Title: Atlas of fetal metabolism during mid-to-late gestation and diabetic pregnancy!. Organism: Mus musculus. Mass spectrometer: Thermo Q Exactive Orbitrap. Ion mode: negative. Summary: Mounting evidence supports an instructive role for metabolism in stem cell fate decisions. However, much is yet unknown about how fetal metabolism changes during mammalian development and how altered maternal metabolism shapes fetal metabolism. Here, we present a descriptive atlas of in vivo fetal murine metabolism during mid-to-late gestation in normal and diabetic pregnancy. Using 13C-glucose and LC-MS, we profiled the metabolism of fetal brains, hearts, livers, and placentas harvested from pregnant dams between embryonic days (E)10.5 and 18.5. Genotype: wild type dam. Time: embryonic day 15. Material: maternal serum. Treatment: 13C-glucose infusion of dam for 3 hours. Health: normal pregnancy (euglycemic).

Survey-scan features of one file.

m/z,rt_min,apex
739.2555,16.66,1.1e5
716.7851,16.66,9.7e4
199.9548,16.66,8.9e4
950.6835,16.66,8.4e4
145.0201,16.66,8.3e4
465.8536,16.66,8.0e4
149.9768,16.66,8.0e4
73.9762,16.66,6.9e4
590.8117,16.72,6.4e5
100.9727,16.72,6.3e5
293.9185,16.72,5.4e5
229.0248,16.72,4.9e5
100.9958,16.72,4.6e5
303.9077,16.72,4.2e5
462.8661,16.72,4.0e5
294.8493,16.72,3.9e5
449.8584,16.72,3.9e5
400.8385,16.72,3.7e5
101.0116,16.72,3.7e5
204.9690,16.72,3.6e5
334.8738,16.72,3.4e5
294.8883,16.72,3.1e5
399.8819,16.72,3.0e5
182.9870,16.72,3.0e5
400.7809,16.72,2.9e5
81.9894,16.72,2.9e5
758.7488,16.72,2.9e5
200.9558,16.72,2.8e5
334.8306,16.72,2.8e5
256.9256,16.72,2.8e5
100.9806,16.72,2.7e5
334.8780,16.72,2.6e5
334.7343,16.72,2.5e5
205.9644,16.72,2.5e5
190.9534,16.72,2.4e5
123.9999,16.72,2.4e5
310.9339,16.72,2.3e5
844.7191,16.72,2.3e5
568.8297,16.72,2.2e5
150.9607,16.72,2.1e5
376.9048,16.72,2.1e5
207.0279,16.72,2.0e5
206.8715,16.72,2.0e5
400.8875,16.72,1.9e5
640.7763,16.72,1.9e5
205.0055,16.72,1.7e5
760.7495,16.72,1.7e5
362.8898,16.72,1.7e5
696.7739,16.72,1.6e5
143.9897,16.72,1.5e5
438.8630,16.72,1.2e5
114.9996,16.72,1.1e5
99.0047,16.72,1.1e5
248.9956,16.72,1.1e5
100.9777,16.72,1.0e5
323.9032,16.72,1.0e5
228.9047,16.72,1.0e5
168.9715,16.72,9.8e4
621.8119,16.72,9.7e4
182.9905,16.72,9.2e4
103.4114,16.72,8.5e4
294.9343,16.72,7.7e4
180.9247,16.72,7.4e4
461.8352,16.77,4.3e5
946.6598,16.77,3.9e5
270.9412,16.77,3.8e5
122.9837,16.77,3.0e5
228.9560,16.77,2.8e5
140.9573,16.77,2.3e5
131.9662,16.77,2.0e5
188.9232,16.77,1.9e5
100.9899,16.77,1.6e5
122.9587,16.77,1.6e5
183.0235,16.77,1.5e5
228.8820,16.77,1.4e5
165.0129,16.77,1.1e5
182.9977,16.77,7.5e4
224.9147,16.77,7.3e4
302.8891,16.82,5.2e5
293.8974,16.82,4.5e5
356.3728,16.82,3.2e5
668.7610,16.82,3.1e5
458.8309,16.82,2.7e5
359.8685,16.82,2.4e5
122.9475,16.82,2.3e5
188.9012,16.82,1.6e5
253.9049,16.87,3.6e5
204.9438,16.87,2.7e5
290.8923,16.87,2.4e5
204.8782,16.87,1.8e5
212.9565,16.87,1.5e5
368.8397,16.93,5.7e5
266.9126,16.93,4.8e5
344.8604,16.93,4.1e5
269.8789,16.93,3.5e5
146.9848,16.93,1.5e5
216.9296,16.93,1.3e5
181.9458,16.93,1.2e5
163.9351,16.93,1.1e5
224.9206,16.93,8.2e4
548.7433,16.98,5.0e5
384.8140,16.98,4.8e5
306.8659,16.98,4.7e5
564.7168,16.98,4.5e5
504.7797,16.98,4.4e5
466.7593,16.98,4.3e5
504.7538,16.98,3.8e5
244.9302,16.98,3.8e5
586.6991,16.98,3.0e5
360.8343,16.98,3.0e5
406.8218,16.98,3.0e5
602.6731,16.98,2.6e5
138.9211,16.98,2.5e5
520.7272,16.98,2.4e5
203.9068,16.98,2.4e5
138.8965,16.98,2.2e5
158.9485,16.98,2.1e5
138.9341,16.98,1.9e5
428.8037,16.98,1.7e5
194.9064,16.98,1.6e5
566.7147,16.98,1.5e5
224.8820,16.98,1.4e5
138.9825,16.98,1.2e5
72.9609,16.98,1.2e5
180.9505,16.98,9.7e4
116.9712,17.04,6.0e5
285.8528,17.04,4.4e5
400.7878,17.04,4.1e5
580.6911,17.04,3.9e5
116.9428,17.04,3.7e5
482.7333,17.04,3.6e5
542.7353,17.04,3.0e5
444.7775,17.04,2.7e5
376.8081,17.04,2.7e5
138.9571,17.04,2.6e5
284.8843,17.04,2.5e5
160.9692,17.04,2.2e5
160.9408,17.04,1.8e5
582.6897,17.04,1.7e5
618.6468,17.04,1.6e5
536.7009,17.04,1.6e5
642.6912,17.04,1.6e5
220.8770,17.04,1.5e5
680.6470,17.04,1.4e5
280.8487,17.04,1.3e5
384.8398,17.04,1.3e5
116.9508,17.04,1.3e5
240.8946,17.04,1.3e5
362.7934,17.04,1.2e5
138.9845,17.04,1.0e5
620.6452,17.04,1.0e5
341.8192,17.04,9.9e4
154.9063,17.04,9.5e4
482.7974,17.04,9.0e4
106.9922,17.04,8.6e4
544.7334,17.04,8.4e4
325.8454,17.04,8.0e4
538.7005,17.04,7.9e4
644.6894,17.04,7.4e4
177.9298,17.09,5.5e5
115.9739,17.09,4.3e5
460.7515,17.09,3.9e5
558.7089,17.09,3.8e5
498.7071,17.09,3.4e5
301.8266,17.09,3.3e5
416.7618,17.09,3.3e5
141.9719,17.09,3.0e5
596.6647,17.09,3.0e5
620.7096,17.09,2.7e5
98.9470,17.09,2.7e5
97.9822,17.09,2.4e5
658.6650,17.09,2.1e5
522.7512,17.09,2.1e5
392.7822,17.09,2.1e5
236.8474,17.09,2.1e5
174.9225,17.09,2.0e5
236.8978,17.09,2.0e5
72.9625,17.09,1.8e5
72.9846,17.09,1.8e5
696.6209,17.09,1.7e5
598.6634,17.09,1.6e5
134.9684,17.09,1.6e5
154.9339,17.09,1.5e5
202.9000,17.09,1.4e5
614.6366,17.09,1.4e5
159.9637,17.09,1.3e5
634.6202,17.09,1.3e5
159.0048,17.09,1.2e5
196.9244,17.09,1.0e5
244.8917,17.09,8.3e4
219.8808,17.09,8.1e4
100.9630,17.09,8.1e4
698.6194,17.09,7.8e4
141.9531,17.09,7.5e4
179.9280,17.09,6.9e4
114.9786,17.09,6.2e4
115.0019,17.09,6.1e4
138.9899,17.09,5.5e4
569.6996,17.09,5.0e4
430.7374,17.15,5.7e5
242.8937,17.15,5.0e5
116.9717,17.15,4.6e5
240.8561,17.15,4.4e5
512.6826,17.15,4.3e5
476.7252,17.15,4.1e5
360.8603,17.15,4.0e5
538.7255,17.15,3.9e5
636.6831,17.15,3.4e5
574.6829,17.15,3.3e5
116.9622,17.15,3.3e5
498.7718,17.15,2.8e5
674.6386,17.15,2.6e5
116.9737,17.15,2.5e5
514.6808,17.15,2.3e5
160.9250,17.15,2.3e5
160.8936,17.15,2.3e5
340.8115,17.15,2.2e5
198.8293,17.15,2.2e5
198.8724,17.15,2.2e5
432.7355,17.15,2.2e5
638.6815,17.15,1.9e5
198.9133,17.15,1.8e5
612.6386,17.15,1.8e5
598.7275,17.15,1.6e5
401.7821,17.15,1.5e5
440.7671,17.15,1.4e5
378.7674,17.15,1.4e5
576.6813,17.15,1.4e5
232.9038,17.15,1.3e5
676.6365,17.15,1.2e5
179.9091,17.15,1.2e5
296.8221,17.15,1.2e5
500.7701,17.15,1.1e5
158.9100,17.15,1.0e5
736.6391,17.15,9.6e4
240.8622,17.15,9.1e4
712.5944,17.15,8.5e4
357.7929,17.15,8.5e4
303.8246,17.15,7.9e4
210.8803,17.15,7.6e4
540.7240,17.15,7.4e4
516.7176,17.15,7.2e4
119.0000,17.15,7.0e4
202.9165,17.15,6.8e4
130.9735,17.15,6.3e4
600.7260,17.15,6.1e4
714.5927,17.15,6.0e4
115.0150,17.15,6.0e4
302.8561,17.15,5.3e4
314.8496,17.15,5.0e4
150.9454,17.15,4.3e4
95.9736,17.15,4.0e4
94.9914,17.20,3.2e5
116.9925,17.20,3.2e5
72.9613,17.20,2.0e5
72.9746,17.20,1.4e5
194.9478,17.20,1.1e5
259.8777,17.20,1.0e5
203.9111,17.20,1.0e5
121.9652,17.20,8.5e4
236.9034,17.20,6.5e4
340.8286,17.20,5.8e4
221.9217,17.20,5.6e4
74.9723,17.20,5.2e4
134.9238,17.20,4.2e4
139.9555,17.20,4.1e4
124.9641,17.26,9.0e4
160.9719,17.26,8.5e4
150.9578,17.26,6.2e4
142.9748,17.26,5.3e4
176.9373,17.26,4.9e4
266.0095,17.26,4.2e4
85.0102,17.32,6.5e4
184.9862,17.32,3.5e4
116.9452,17.37,1.6e5
160.8949,17.43,3.0e4
506.7515,17.43,2.0e4
450.7860,17.49,3.5e4
670.6818,17.49,1.8e4
686.6551,17.49,1.7e4
522.7265,17.49,1.7e4
526.7613,17.49,1.6e4
488.7808,17.55,4.0e4
570.7253,17.55,3.9e4
182.9450,17.55,2.6e4
434.8113,17.55,2.0e4
490.7787,17.55,1.5e4
212.9567,17.61,3.8e4
472.8065,17.61,3.2e4
298.8755,17.61,2.6e4
554.7517,17.61,2.6e4
532.7698,17.61,2.5e4
368.8403,17.61,2.4e4
364.8468,17.61,2.2e4
312.8739,17.61,2.0e4
538.7773,17.61,1.9e4
366.8425,17.67,1.3e5
432.8141,17.67,9.7e4
400.8663,17.67,3.1e4
182.9783,17.67,2.4e4
456.8329,17.67,2.0e4
278.9285,17.67,1.8e4
256.8627,17.67,1.8e4
156.9068,17.67,1.6e4
350.8687,17.73,1.1e5
183.0284,17.73,8.1e4
416.8407,17.73,6.1e4
388.8503,17.73,2.4e4
410.8320,17.73,2.2e4
296.8550,17.73,1.5e4
94.9914,17.79,6.0e5
310.8764,17.79,2.1e5
216.9298,17.79,5.7e4
282.9020,17.79,4.1e4
348.8731,17.79,2.2e4
464.8082,17.79,2.0e4
308.8812,17.79,1.7e4
205.9155,17.79,1.7e4
514.7691,17.79,1.5e4
288.8946,17.85,5.9e4
210.9248,17.85,4.1e4
182.8981,17.91,8.0e4
184.8941,17.91,2.6e4
184.9324,17.91,2.6e4
101.9793,17.91,1.8e4
94.9548,17.91,1.6e4
294.9022,17.97,9.2e4
250.9176,17.97,2.4e4
327.9836,17.97,2.2e4
292.8739,17.97,1.8e4
492.7886,17.97,1.7e4
458.8020,17.97,1.6e4
334.8946,18.03,5.9e4
240.8887,18.03,3.3e4
174.9164,18.03,2.8e4
280.8812,18.03,2.5e4
498.7962,18.03,1.9e4
188.9378,18.09,3.5e5
182.9877,18.09,7.8e4
266.9281,18.09,3.8e4
358.8455,18.09,2.0e4
386.8452,18.09,1.8e4
228.9306,18.15,2.6e5
162.9590,18.15,8.3e4
182.9550,18.15,7.3e4
392.8328,18.15,3.3e4
184.9870,18.15,2.7e4
442.8283,18.15,2.5e4
476.8150,18.15,2.5e4
393.9551,18.15,2.0e4
312.9129,18.21,3.6e4
454.8340,18.21,1.9e4
311.1674,18.21,1.7e4
182.9452,18.33,2.1e4
352.8402,18.33,1.9e4
182.8961,18.39,7.2e4
270.8920,18.39,5.1e4
370.8505,18.39,4.4e4
536.7803,18.39,2.3e4
184.8920,18.39,2.3e4
272.9206,18.45,2.9e4
260.9223,18.45,2.2e4
426.8531,18.45,1.8e4
430.8166,18.45,1.7e4
146.9644,18.45,1.7e4
342.8713,18.51,2.1e4
206.9484,18.57,1.3e5
316.8912,18.57,2.5e4
320.8893,18.57,2.4e4
182.9546,18.69,7.0e4
330.8582,18.69,2.6e4
300.9155,18.69,2.4e4
200.9559,18.75,9.3e4
224.9144,18.75,4.0e4
185.0266,18.75,2.6e4
182.9813,18.81,2.0e4
182.9457,18.87,2.4e4
136.9605,18.87,1.8e4
182.8985,18.93,6.3e4
103.9973,18.93,2.1e4
171.9587,18.99,2.6e4
460.8405,18.99,2.4e4
264.9072,18.99,2.1e4
182.9981,19.04,2.0e4
94.9818,19.04,1.9e4
184.9328,19.11,2.8e4
182.9377,19.16,7.3e4
116.9269,19.23,9.2e4
194.9044,19.23,5.6e4
436.8240,19.23,2.9e4
182.9786,19.46,2.0e4
182.9873,19.52,6.7e4
118.9499,19.52,3.0e4
376.8588,19.58,7.3e4
158.9424,19.58,4.8e4
183.0290,19.64,7.9e4
185.0271,19.64,2.7e4
95.0035,19.64,1.8e4
182.9546,19.75,7.1e4
182.9553,19.81,6.8e4
